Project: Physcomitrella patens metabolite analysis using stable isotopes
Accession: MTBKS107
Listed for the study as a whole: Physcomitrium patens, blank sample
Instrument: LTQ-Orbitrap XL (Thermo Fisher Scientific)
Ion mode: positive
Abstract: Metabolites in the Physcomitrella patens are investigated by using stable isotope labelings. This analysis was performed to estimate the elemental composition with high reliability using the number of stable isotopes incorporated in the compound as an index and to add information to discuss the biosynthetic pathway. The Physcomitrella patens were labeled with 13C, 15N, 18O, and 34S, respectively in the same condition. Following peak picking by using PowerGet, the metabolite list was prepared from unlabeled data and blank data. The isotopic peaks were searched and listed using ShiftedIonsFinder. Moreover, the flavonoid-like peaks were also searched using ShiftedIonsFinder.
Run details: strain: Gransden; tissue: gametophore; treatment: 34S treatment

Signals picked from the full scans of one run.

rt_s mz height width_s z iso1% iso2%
2475 337.274 1.9e5 247 - - -
2477 696.481 5.8e5 40 1 36 12
2477 847.763 2.2e5 44 - - -
2477 646.531 2.0e5 402 - - -
2479 958.647 6.5e5 252 1 59 19
2485 358.368 3.1e5 11 1 22 -
2490 496.340 3.0e5 13 1 25 -
2490 759.417 1.5e5 19 1 44 9
2492 601.417 2.4e5 13 - - -
2492 497.311 1.3e5 13 1 34 -
2496 374.363 3.0e5 11 1 24 -
2505 644.525 2.2e5 441 - - -
2505 643.521 1.9e5 396 - - -
2507 749.521 4.1e5 186 1 49 -
2510 380.265 2.1e5 14 1 18 -
2517 409.274 2.6e5 12 1 27 -
2522 326.378 7.1e5 9 1 23 -
2524 928.601 4.2e5 166 1 53 -
2533 462.817 1.3e5 10 2 54 -
2537 787.449 1.7e5 16 1 47 10
2540 583.432 2.1e5 16 1 28 -
2540 583.393 1.9e5 10 1 36 -
2547 319.212 5.0e5 11 1 19 -
2547 364.270 2.3e5 9 1 19 -
2547 618.378 1.6e5 16 1 42 -
2557 532.485 1.8e5 11 1 38 -
2557 823.604 1.5e5 431 - - -
2559 540.427 3.7e5 11 1 33 -
2559 822.601 1.3e5 365 - - -
2561 424.802 3.3e5 13 2 46 -
2563 409.275 1.6e5 13 1 24 -
2565 271.243 4.3e5 15 1 21 -
2568 170.097 4.4e5 7 - - -
2568 713.428 1.3e5 18 1 56 9
2570 480.310 2.2e5 13 1 23 -
2570 642.518 1.6e5 434 - - -
2574 915.605 2.4e5 267 - - -
2574 824.608 1.7e5 410 - - -
2574 825.611 1.6e5 412 1 83 -
2574 842.592 1.3e5 165 1 51 -
2574 642.378 1.3e5 16 1 36 -
2576 617.422 1.3e5 51 - - -
2579 213.149 9.1e5 14 1 12 -
2579 324.275 2.1e5 14 1 13 -
2579 181.123 1.5e5 16 1 14 -
2581 532.485 1.7e5 12 1 34 -
2596 382.317 1.5e5 12 1 16 -
2601 365.248 1.4e5 15 1 26 -
2601 283.206 1.3e5 22 1 24 -
2606 522.356 3.2e5 19 1 27 -
2608 301.216 3.4e5 14 1 21 -
2613 610.371 7.5e5 14 1 30 5
2613 312.362 4.1e5 12 1 22 -
2613 527.373 2.4e5 14 1 34 -
2613 593.277 2.2e5 295 1 38 49
2613 558.364 2.0e5 11 1 28 -
2613 541.337 1.3e5 14 1 39 -
2615 523.327 5.0e5 14 1 30 4
2615 689.426 2.6e5 11 1 38 -
2615 379.284 1.7e5 14 1 31 -
2620 713.426 1.7e5 14 1 40 10
2620 517.337 1.3e5 14 1 34 -
2622 499.327 5.4e5 14 1 29 5
2622 438.817 3.1e5 16 2 50 -
2622 355.284 2.0e5 11 1 20 -
2622 534.364 1.9e5 14 1 34 -
2626 343.227 5.7e5 14 1 24 -
2629 788.523 5.0e5 210 1 47 -
2629 272.201 1.3e5 11 1 19 -
2631 591.499 7.6e5 240 1 45 9
2631 753.552 4.5e5 272 1 45 -
2631 641.515 1.5e5 379 - - -
2631 916.609 1.3e5 233 1 32 -
2636 289.253 2.5e5 17 1 23 -
2636 271.242 2.0e5 17 1 21 -
2636 527.373 1.6e5 17 1 34 -
2638 689.426 1.4e5 17 1 37 -
2640 624.387 1.6e5 14 1 28 11
2643 301.216 2.0e5 17 1 24 -
2643 619.436 1.7e5 17 1 43 -
2645 379.284 2.5e5 14 1 28 -
2645 558.364 1.8e5 14 1 32 -
2645 541.337 1.8e5 14 1 30 -
2650 181.122 1.5e5 19 1 15 -
2652 708.416 2.9e5 16 1 32 9
2652 343.227 2.6e5 14 1 23 -
2654 932.632 4.9e5 207 - - -
2654 659.400 1.4e5 11 1 37 -
2657 200.204 2.7e5 16 1 19 -
2657 200.196 2.3e5 14 - - -
2659 399.394 1.8e5 12 1 27 -
2659 435.289 1.7e5 14 1 23 -
2661 933.635 2.8e5 200 - - -
2661 355.284 2.1e5 12 1 22 -
2661 534.364 2.0e5 12 1 31 -
2661 200.196 1.9e5 14 - - -
2661 517.337 1.8e5 12 1 27 -
2661 654.434 1.7e5 14 1 29 -
2661 200.205 1.6e5 16 - - -
2673 567.421 1.2e5 162 1 29 -
